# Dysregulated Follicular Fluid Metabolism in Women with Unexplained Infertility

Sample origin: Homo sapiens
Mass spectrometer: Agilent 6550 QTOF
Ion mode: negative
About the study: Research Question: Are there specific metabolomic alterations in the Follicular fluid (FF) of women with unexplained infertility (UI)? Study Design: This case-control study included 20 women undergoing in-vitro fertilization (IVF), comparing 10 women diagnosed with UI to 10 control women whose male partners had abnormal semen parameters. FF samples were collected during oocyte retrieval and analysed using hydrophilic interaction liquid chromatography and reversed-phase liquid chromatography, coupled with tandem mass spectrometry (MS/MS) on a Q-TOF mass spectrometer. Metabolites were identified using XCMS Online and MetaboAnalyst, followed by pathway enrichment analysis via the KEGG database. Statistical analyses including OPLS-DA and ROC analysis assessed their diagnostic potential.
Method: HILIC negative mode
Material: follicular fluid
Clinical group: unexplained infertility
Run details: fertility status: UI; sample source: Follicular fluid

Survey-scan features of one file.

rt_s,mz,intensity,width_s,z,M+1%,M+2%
1299,413.004,1.4e3,22,-,-,-
1299,927.031,1.3e3,38,-,-,-
1299,283.105,1.1e3,33,-,-,-
1299,931.031,1.1e3,37,-,-,-
1299,288.993,1.1e3,15,-,-,-
1299,661.008,1.0e3,50,-,-,-
1299,237.112,1.0e3,17,-,-,-
1299,162.980,1.0e3,12,-,-,-
1299,188.995,9.9e2,28,-,-,-
1299,459.017,9.5e2,33,-,-,-
1299,450.998,7.9e2,25,-,-,-
1299,677.011,7.8e2,20,-,-,-
1299,910.028,7.4e2,22,-,-,-
1301,118.990,1.6e3,11,-,-,-
1301,154.990,1.3e3,48,-,-,-
1301,216.987,1.3e3,83,-,-,-
1301,142.990,1.2e3,21,-,-,-
1301,923.029,1.1e3,21,-,-,-
1301,502.995,8.7e2,54,-,-,-
1301,567.002,8.5e2,38,-,-,-
1301,559.003,8.0e2,55,-,-,-
1305,401.110,3.7e3,62,-,-,-
1305,385.133,1.8e3,65,-,-,-
1305,388.986,1.0e3,61,-,-,-
1305,226.992,9.5e2,27,-,-,-
1305,789.016,8.6e2,49,-,-,-
1305,633.012,8.6e2,40,-,-,-
1305,595.001,8.0e2,21,-,-,-
1308,279.123,2.2e3,21,-,-,-
1308,575.429,1.8e3,21,1,57,-
1308,479.277,1.3e3,21,-,-,-
1308,330.694,1.2e3,82,-,-,-
1308,303.195,1.0e3,21,-,-,-
1308,223.023,9.9e2,31,-,-,-
1308,969.041,9.5e2,23,-,-,-
1308,673.009,9.3e2,22,-,-,-
1308,402.995,8.5e2,47,-,-,-
1308,607.008,8.4e2,19,-,-,-
1309,161.007,2.4e3,19,-,-,-
1309,389.111,1.2e3,90,-,-,-
1309,194.990,1.1e3,12,-,-,-
1309,330.079,1.0e3,19,-,-,-
1309,667.003,1.0e3,20,-,-,-
1309,508.552,9.7e2,31,-,-,-
1309,985.027,9.3e2,12,-,-,-
1309,835.029,9.3e2,21,-,-,-
1309,523.239,8.9e2,14,-,-,-
1309,481.292,8.2e2,12,-,-,-
1309,605.010,8.2e2,16,-,-,-
1309,579.001,7.5e2,22,-,-,-
1311,461.016,1.1e3,19,-,-,-
1311,158.985,1.1e3,14,-,-,-
1311,251.031,1.0e3,37,-,-,-
1311,199.000,9.6e2,29,-,-,-
1311,253.012,9.3e2,12,-,-,-
1311,627.009,9.2e2,17,-,-,-
1311,129.011,9.0e2,23,-,-,-
1311,781.014,8.5e2,34,-,-,-
1311,119.015,7.8e2,42,-,-,-
1311,773.021,7.8e2,27,-,-,-
1311,542.198,7.7e2,54,-,-,-
1313,152.985,3.4e3,17,-,-,-
1313,621.015,1.0e3,15,-,-,-
1313,979.037,9.8e2,41,-,-,-
1313,183.007,9.8e2,21,-,-,-
1313,795.023,9.6e2,19,-,-,-
1313,825.019,9.3e2,55,-,-,-
1313,655.005,8.5e2,10,-,-,-
1313,697.006,8.3e2,71,-,-,-
1313,228.991,7.6e2,32,-,-,-
1313,575.006,7.5e2,14,-,-,-
1313,503.190,7.2e2,14,-,-,-
1313,320.992,6.9e2,17,-,-,-
1317,602.442,1.1e3,24,-,-,-
1317,735.014,9.5e2,25,-,-,-
1317,791.018,8.5e2,61,-,-,-
1317,534.995,8.4e2,53,-,-,-
1317,558.195,7.3e2,26,-,-,-
1320,355.107,2.1e3,43,-,-,-
1320,182.986,1.3e3,52,-,-,-
1320,771.013,9.3e2,63,-,-,-
1320,380.990,9.3e2,14,-,-,-
1320,651.013,7.6e2,41,-,-,-
1322,616.454,4.9e3,34,1,37,-
1322,144.989,1.3e3,21,-,-,-
1322,296.982,1.1e3,19,-,-,-
1322,827.025,1.1e3,19,-,-,-
1322,715.019,9.1e2,31,-,-,-
1322,979.026,9.0e2,19,-,-,-
1322,725.015,8.9e2,25,-,-,-
1322,743.026,8.5e2,27,-,-,-
1322,678.998,8.2e2,31,-,-,-
1322,577.004,7.9e2,33,-,-,-
1322,746.624,7.5e2,21,-,-,-
1322,404.999,6.5e2,24,-,-,-
1323,323.163,2.3e3,46,-,-,-
1323,663.425,2.2e3,18,-,-,-
1323,237.073,1.4e3,22,-,-,-
1323,354.204,1.3e3,27,-,-,-
1323,283.133,1.0e3,17,-,-,-
